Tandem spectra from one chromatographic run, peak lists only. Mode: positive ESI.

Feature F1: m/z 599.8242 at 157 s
m/z|相対強度
526.271|43
498.279|28
492.779|60
492.277|100
441.255|92
413.189|37
330.157|34
248.153|54
244.159|53
200.132|30
198.081|56
197.123|40
185.087|32
171.108|44
169.129|52
155.077|55
147.108|38
143.113|60
130.083|34
129.099|39
127.083|93
120.077|65

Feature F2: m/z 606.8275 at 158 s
m/z|相対強度
526.273|34
492.775|56
492.278|61
413.190|32
344.135|33
330.156|39
248.152|55
244.162|31
243.128|28
242.143|31
228.134|30
226.149|34
212.095|33
197.124|31
187.101|42
169.129|31
169.093|34
155.078|100
145.092|34
129.098|53
127.082|81
120.077|63

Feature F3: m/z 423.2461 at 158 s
m/z|相対強度
331.212|29
282.173|31
272.153|37
260.195|28
259.073|22
231.090|25
215.132|30
209.089|28
201.118|37
185.126|26
173.121|50
158.088|43
157.131|26
157.094|24
147.107|32
143.112|31
136.072|30
130.056|28
129.099|100
127.084|29
120.079|63
110.069|36

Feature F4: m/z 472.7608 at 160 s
m/z|相対強度
429.257|21
428.252|100
411.227|27
368.223|10
331.201|19
314.177|12
248.134|15
245.124|13
242.145|31
232.137|29
231.108|31
230.122|19
217.130|12
215.109|20
197.125|25
175.116|35
171.109|21
169.130|67
158.090|28
143.115|31
120.078|19
101.069|17

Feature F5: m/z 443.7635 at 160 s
m/z|相対強度
402.263|28
343.191|20
331.226|20
285.149|15
272.155|61
260.192|38
256.161|27
251.096|16
240.130|20
226.113|18
223.104|28
201.120|100
185.125|27
173.125|74
172.068|50
157.129|23
147.110|50
144.074|47
143.115|24
130.084|34
129.100|26
127.047|26

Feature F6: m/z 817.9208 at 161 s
m/z|相対強度
613.328|17
612.322|49
445.241|17
444.238|41
431.166|26
414.161|15
413.157|63
360.133|32
343.124|13
342.123|100
324.113|12
316.108|10
298.134|12
282.177|30
270.142|10
259.088|20
241.079|22
213.083|25
211.141|35
195.071|12
185.089|10
183.145|30

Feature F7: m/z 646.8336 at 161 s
m/z|相対強度
387.189|27
364.176|26
357.171|36
287.016|31
285.016|53
283.125|65
263.134|25
245.123|30
243.127|38
235.140|34
217.129|49
215.133|43
201.119|100
186.118|33
182.076|41
175.118|26
169.128|64
165.051|25
159.089|26
156.009|70
136.073|96
129.100|33

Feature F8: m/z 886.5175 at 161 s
m/z|相対強度
886.516|100
740.417|8
627.328|12
556.294|7
539.266|11
538.290|7
511.275|7
467.246|6
425.207|7
402.263|10
380.185|7
372.177|8
354.167|20
343.189|12
331.229|11
285.149|8
230.109|13
201.117|10
198.121|7
172.072|6
147.110|6
129.099|9

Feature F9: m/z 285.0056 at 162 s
m/z|相対強度
157.005|5
156.003|70
130.010|11
109.041|7
108.038|100
92.044|17

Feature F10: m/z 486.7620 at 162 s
m/z|相対強度
371.171|63
285.005|35
258.093|52
243.121|39
234.131|52
230.143|33
229.141|83
227.160|39
221.107|36
205.084|44
197.118|35
185.119|40
183.138|35
177.092|100
156.003|48
147.106|44
143.073|47
136.069|58
129.095|100
120.074|91
115.080|40
108.038|46

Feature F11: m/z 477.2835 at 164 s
m/z|相対強度
468.222|8
440.230|8
397.188|35
369.195|15
355.144|6
331.218|12
307.664|13
300.141|11
285.114|15
284.111|99
256.117|16
227.165|43
218.140|19
200.174|12
199.171|100
187.062|9
156.077|6
155.074|52
147.105|15
130.080|10
129.096|15
127.080|11

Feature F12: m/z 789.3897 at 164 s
m/z|相対強度
789.390|100
786.908|4
771.387|6
534.244|4
496.254|5
456.211|4
455.210|10
427.218|5
374.156|9
356.146|9
313.139|5
300.153|6
288.131|5
287.131|5
285.011|5
230.102|4
229.142|5
227.096|4
199.096|4
175.112|8
158.084|5
136.070|4

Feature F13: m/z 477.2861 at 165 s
m/z|相対強度
468.226|9
440.231|10
398.192|8
397.191|42
369.197|26
331.219|14
307.667|10
300.142|17
285.115|18
284.113|100
256.120|19
228.168|9
227.166|39
218.141|32
200.175|9
199.172|88
187.064|13
155.075|66
147.106|21
130.081|14
129.098|24
127.080|10

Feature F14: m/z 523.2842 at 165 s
m/z|相対強度
428.247|27
395.177|20
376.205|26
330.150|28
285.009|22
284.149|25
243.125|18
230.140|31
217.072|45
215.130|37
211.135|19
201.113|21
199.170|17
197.119|31
171.107|21
169.126|63
155.076|41
147.107|18
143.112|26
130.097|17
129.097|60
127.081|100

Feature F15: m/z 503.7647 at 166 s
m/z|相対強度
301.183|28
263.133|27
245.120|44
229.144|63
229.108|39
217.127|37
217.072|32
215.130|81
212.093|28
201.116|38
197.122|39
175.112|43
173.119|38
171.104|27
170.130|35
169.127|73
169.088|31
141.062|39
136.070|47
130.101|31
129.097|100
120.075|28

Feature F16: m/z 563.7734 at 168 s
m/z|相対強度
451.225|8
434.198|6
343.155|5
329.141|10
287.130|4
277.112|4
269.120|6
235.105|25
230.073|12
208.113|12
207.110|100
202.079|5
201.121|4
175.117|15
162.089|12
144.079|7
120.079|36

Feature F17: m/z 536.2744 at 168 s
m/z|相対強度
447.259|14
446.255|49
428.244|11
349.202|14
330.176|13
282.141|15
279.112|21
252.121|15
251.118|100
248.158|28
233.162|13
207.106|10
206.097|47
199.105|12
181.094|12
171.109|11
147.111|13
132.079|9
130.064|10
129.100|12
120.079|54
104.052|16

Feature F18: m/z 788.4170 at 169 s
m/z|相対強度
788.412|59
518.278|38
517.268|96
472.245|68
471.242|41
419.221|51
387.162|46
370.203|71
358.154|77
344.197|44
330.141|37
328.184|42
276.128|40
272.155|100
259.176|66
259.098|38
242.148|95
229.154|43
229.115|69
211.104|52
197.127|44
169.131|40

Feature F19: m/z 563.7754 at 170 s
m/z|相対強度
343.157|5
329.149|7
304.162|5
270.107|4
269.121|5
249.122|6
235.106|18
231.076|6
230.076|18
219.147|8
214.121|6
208.114|21
207.110|100
202.080|5
201.121|5
175.118|15
162.089|16
158.090|6
144.079|7
129.103|5
121.082|7
120.080|37

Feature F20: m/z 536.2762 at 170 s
m/z|相対強度
446.257|53
349.202|26
282.138|26
279.115|24
263.133|20
261.154|19
251.119|100
249.165|21
248.158|41
233.161|25
230.147|30
226.115|20
206.098|55
199.107|26
195.109|21
173.126|22
171.111|28
147.113|21
130.063|20
129.100|28
120.080|73
104.053|35

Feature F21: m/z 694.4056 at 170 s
m/z|相対強度
606.317|15
532.287|10
531.790|24
466.241|10
425.245|10
387.194|19
329.192|10
329.153|30
326.239|11
326.178|11
231.167|15
227.099|31
221.092|9
214.162|10
213.158|100
199.106|29
186.163|14
185.163|86
155.080|10
136.074|10
129.101|35
120.079|10

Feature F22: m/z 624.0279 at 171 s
m/z|相対強度
622.025|100
540.000|13
477.984|5

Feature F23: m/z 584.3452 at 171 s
m/z|相対強度
582.818|73
582.313|100
558.010|21
539.282|17
397.202|17
369.204|19
353.177|21
284.120|38
225.121|20
218.148|49
216.136|20
215.135|80
197.125|63
157.131|19
155.079|20
147.112|33
130.084|22
129.100|27
129.065|26
120.079|18
102.052|18
101.071|23

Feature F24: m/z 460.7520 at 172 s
m/z|相対強度
385.196|8
375.221|8
293.128|9
252.167|7
242.182|9
207.095|8
205.097|8
201.121|100
200.136|7
183.111|14
177.100|13
156.099|12
155.081|8
143.115|8
141.099|10
139.076|8
129.100|28
127.081|9
115.048|9
110.071|11
101.105|8
98.021|7

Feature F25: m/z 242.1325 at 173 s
m/z|相対強度
170.055|37
169.063|15
168.059|100
153.031|7
152.034|5
151.032|24
133.091|12
132.082|5
117.063|5
116.063|32
115.055|37

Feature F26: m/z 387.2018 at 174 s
m/z|相対強度
387.202|47
385.216|6
337.225|6
257.125|8
256.126|20
255.121|100
225.078|9
197.079|12
196.105|7
195.099|18
184.065|11
183.065|37
181.084|53
179.106|18
140.078|6
136.077|7
123.080|6
123.042|31
121.064|8
114.093|8
113.100|6
97.063|8

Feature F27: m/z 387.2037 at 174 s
m/z|相対強度
387.206|42
385.311|15
363.085|14
299.142|15
271.156|19
255.123|100
253.120|24
245.059|16
237.153|16
200.139|24
197.083|26
195.103|35
193.086|17
183.065|57
181.085|43
179.106|18
172.988|20
150.064|16
138.063|39
135.044|16
123.044|35
114.091|15

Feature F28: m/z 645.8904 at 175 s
m/z|相対強度
644.048|16
371.219|15
281.148|16
255.124|14
230.151|15
227.106|16
221.134|19
215.145|14
185.168|16
183.151|33
177.114|72
166.089|29
155.100|29
155.082|15
147.072|18
144.077|29
133.087|100
131.069|19
129.101|25
124.083|26
120.082|26
102.070|15

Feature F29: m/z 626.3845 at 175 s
m/z|相対強度
624.041|29
623.039|100
622.034|8
541.015|13
540.014|5
478.996|5
477.994|4

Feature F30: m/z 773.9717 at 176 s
m/z|相対強度
736.440|21
623.354|40
524.285|28
455.263|25
454.248|22
453.245|48
427.268|26
343.181|31
342.179|82
325.187|43
325.151|35
324.168|41
314.182|37
298.160|22
297.156|76
296.176|36
245.172|22
244.166|100
243.109|83
214.119|23
212.103|29
186.087|39

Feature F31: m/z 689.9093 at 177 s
m/z|相対強度
602.024|50
544.277|28
540.011|41
517.767|21
343.171|37
309.167|24
295.212|31
294.178|26
255.122|25
213.123|26
210.117|40
201.126|25
188.104|33
177.115|70
173.127|23
166.090|35
155.100|40
144.078|52
133.088|100
129.101|49
124.080|48
111.080|22

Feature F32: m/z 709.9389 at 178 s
m/z|相対強度
546.839|30
526.289|13
524.280|22
453.245|14
412.247|22
383.202|14
357.249|13
357.197|11
325.185|39
244.164|53
244.086|13
242.151|14
226.156|20
221.136|14
214.117|100
212.102|53
187.107|12
186.123|21
183.152|12
177.111|14
147.111|19
133.086|16

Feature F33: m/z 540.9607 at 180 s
m/z|相対強度
525.256|9
481.237|13
349.168|11
325.141|11
237.093|10
221.126|10
215.126|9
184.062|11
178.102|9
177.104|37
173.082|12
168.017|11
166.080|10
155.086|17
152.048|11
146.086|14
144.068|26
133.079|100
124.074|25
120.076|19
110.068|9
102.062|24

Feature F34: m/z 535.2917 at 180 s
m/z|相対強度
437.215|13
329.692|13
325.150|13
244.153|13
229.061|12
221.134|13
209.042|16
193.073|17
177.103|42
174.077|12
167.073|17
166.081|20
146.084|16
142.176|12
139.042|14
134.092|13
133.079|100
129.094|19
124.075|17
122.062|12
120.070|16
102.063|41

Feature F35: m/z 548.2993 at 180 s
m/z|相対強度
437.208|11
391.160|12
279.106|12
267.137|11
265.151|12
251.106|12
221.126|16
199.081|11
185.156|26
177.102|68
171.101|14
166.081|31
157.096|12
155.092|30
146.085|22
144.068|31
143.113|18
133.078|100
124.073|21
120.075|23
111.067|18
102.062|63

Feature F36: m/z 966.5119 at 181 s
m/z|相対強度
966.512|20
840.434|21
839.435|31
726.358|26
640.390|20
637.313|25
627.289|21
623.300|25
513.261|44
495.252|19
453.207|24
438.194|22
385.212|36
357.222|34
314.182|47
313.162|19
296.173|71
244.146|100
212.087|21
201.107|47
200.087|23
183.100|20

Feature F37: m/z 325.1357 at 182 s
m/z|相対強度
323.150|16
323.109|8
309.034|9
292.098|10
291.092|100
290.086|19
285.032|29
259.044|8
250.070|12
249.062|24
246.011|10
245.017|9
244.012|33
223.060|10
208.036|10
193.066|13
187.994|8
183.049|15
159.106|10
138.078|8
121.090|8
109.058|9

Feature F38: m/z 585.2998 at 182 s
m/z|相対強度
557.971|35
493.205|16
475.954|21
393.173|33
309.140|18
297.140|22
254.097|18
221.118|28
212.086|38
209.034|20
195.097|16
183.136|31
183.049|17
181.068|18
177.099|73
166.077|44
146.079|21
144.062|21
133.075|100
131.060|18
124.070|28
102.059|24

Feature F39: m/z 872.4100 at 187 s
m/z|相対強度
872.409|11
794.386|8
793.379|19
679.337|8
564.311|17
451.229|22
428.229|9
373.188|26
346.195|13
345.194|44
333.121|8
329.141|8
304.160|10
302.153|11
261.108|9
260.105|100
246.089|10
203.085|36
175.119|20
175.089|32
143.117|23
127.086|14

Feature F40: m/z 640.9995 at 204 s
m/z|相対強度
602.014|36
376.116|26
375.108|97
357.099|100
339.092|28
293.137|33
257.065|22
243.057|25
225.042|26
210.112|34
207.031|39
203.105|21
199.093|28
197.212|28
189.018|32
181.092|22
177.109|23
157.022|21
152.055|49
138.033|22
133.088|46
124.080|33

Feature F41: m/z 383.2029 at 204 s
m/z|相対強度
357.096|20
269.074|18
255.156|22
244.055|33
243.052|67
226.045|46
225.042|85
223.089|18
207.033|100
195.041|38
189.021|82
181.158|17
179.102|24
171.033|18
158.963|21
151.079|18
145.029|32
141.114|19
133.064|67
123.041|38
114.093|19
107.087|22

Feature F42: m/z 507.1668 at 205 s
m/z|相対強度
375.110|29
372.063|17
357.102|15
339.089|13
328.076|19
314.058|12
300.079|17
298.064|9
296.045|8
284.087|12
283.073|23
282.068|32
244.056|8
243.054|39
226.045|8
225.042|52
210.139|9
208.034|8
207.032|58
189.022|35
134.067|18
133.064|100

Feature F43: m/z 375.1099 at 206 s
m/z|相対強度
343.146|9
339.087|9
324.166|9
286.195|8
283.066|9
274.020|8
267.147|9
265.139|24
245.081|9
243.053|68
226.047|10
225.042|48
208.037|9
207.031|54
194.128|9
189.021|57
159.116|11
152.075|9
145.030|8
134.070|14
133.064|100
96.078|10

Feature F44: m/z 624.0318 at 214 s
m/z|相対強度
622.029|100
558.014|4
540.005|12
477.988|4

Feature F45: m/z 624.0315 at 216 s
m/z|相対強度
622.028|100
558.014|4
540.005|13
477.988|5

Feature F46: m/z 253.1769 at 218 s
m/z|相対強度
253.176|100
208.935|7
199.106|6
190.880|7
185.928|7
182.923|8
179.917|7
169.927|6
167.791|7
166.989|7
165.064|7
163.112|6
159.113|7
136.016|6
133.975|6
133.062|6
129.071|6
123.081|11
117.959|17
116.959|6
115.963|15
98.989|6

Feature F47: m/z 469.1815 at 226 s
m/z|相対強度
469.179|100
467.295|13
467.162|17
439.988|14
411.026|13
383.221|20
336.160|15
319.116|30
315.146|14
289.091|16
249.050|14
245.985|14
239.060|13
223.128|13
223.096|22
194.101|13
182.096|14
171.116|13
135.076|13
133.065|64
114.105|13
96.085|13

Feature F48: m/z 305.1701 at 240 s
m/z|相対強度
305.171|100
285.188|12
267.905|11
263.866|12
219.050|11
212.867|11
211.893|11
203.954|11
195.016|12
189.162|12
188.053|13
176.003|15
170.054|12
167.076|12
153.042|11
152.038|15
147.997|11
141.020|14
140.991|12
133.067|11
131.041|12
116.042|11

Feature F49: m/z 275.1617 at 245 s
m/z|相対強度
257.270|62
256.260|100
238.259|40
213.924|34
211.992|47
206.886|39
199.090|32
180.194|34
180.002|38
170.958|36
169.048|34
167.930|42
163.113|33
157.029|34
155.073|38
151.103|35
129.992|38
127.051|33
117.962|35
117.067|46
109.979|36
106.087|71

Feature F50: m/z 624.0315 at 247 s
m/z|相対強度
622.028|100
540.004|12
477.988|5

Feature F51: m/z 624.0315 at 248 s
m/z|相対強度
622.029|100
558.015|4
540.004|12
477.988|4

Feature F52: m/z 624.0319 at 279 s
m/z|相対強度
622.029|100
540.005|12
477.987|5

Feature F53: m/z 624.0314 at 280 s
m/z|相対強度
622.029|100
540.004|12
477.988|5

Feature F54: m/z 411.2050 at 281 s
m/z|相対強度
327.126|35
313.107|23
272.096|31
249.077|52
231.063|41
229.049|24
213.057|33
212.049|47
197.085|30
188.011|100
170.035|23
170.001|63
163.037|22
159.980|30
155.983|35
142.007|48
141.970|29
139.020|21
131.985|22
129.969|29
127.990|30
113.976|31

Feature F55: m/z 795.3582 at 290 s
m/z|相対強度
437.193|11
411.178|6
410.176|26
409.173|100
332.129|4

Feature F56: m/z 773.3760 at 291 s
m/z|相対強度
620.155|6
542.602|5
535.826|6
424.922|7
389.202|8
388.196|11
387.190|45
369.020|6
361.192|6
360.214|6
354.054|6
332.128|24
331.129|100
286.111|6
280.148|6
275.063|11
265.133|6
227.047|6
184.929|6
181.041|6
175.012|12
115.088|5

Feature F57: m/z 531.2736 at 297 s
m/z|相対強度
263.127|10
135.080|11
133.064|18
120.088|11
119.085|100
107.085|5

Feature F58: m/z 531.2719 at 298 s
m/z|相対強度
531.276|10
444.952|14
443.804|12
390.768|14
349.186|11
316.988|12
301.183|13
263.130|17
200.112|11
191.900|10
178.096|13
169.084|11
147.069|11
135.120|11
135.079|41
133.061|15
128.987|12
120.087|18
119.086|100
111.083|13
97.021|12
88.000|11

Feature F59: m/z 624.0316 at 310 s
m/z|相対強度
622.029|100
540.004|12
477.988|5

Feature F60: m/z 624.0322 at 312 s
m/z|相対強度
622.028|100
558.015|4
540.004|11
477.987|5

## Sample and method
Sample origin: Homo sapiens
Acquired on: maXis
Material: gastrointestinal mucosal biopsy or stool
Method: organic extract, maXis
Data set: Human dataset
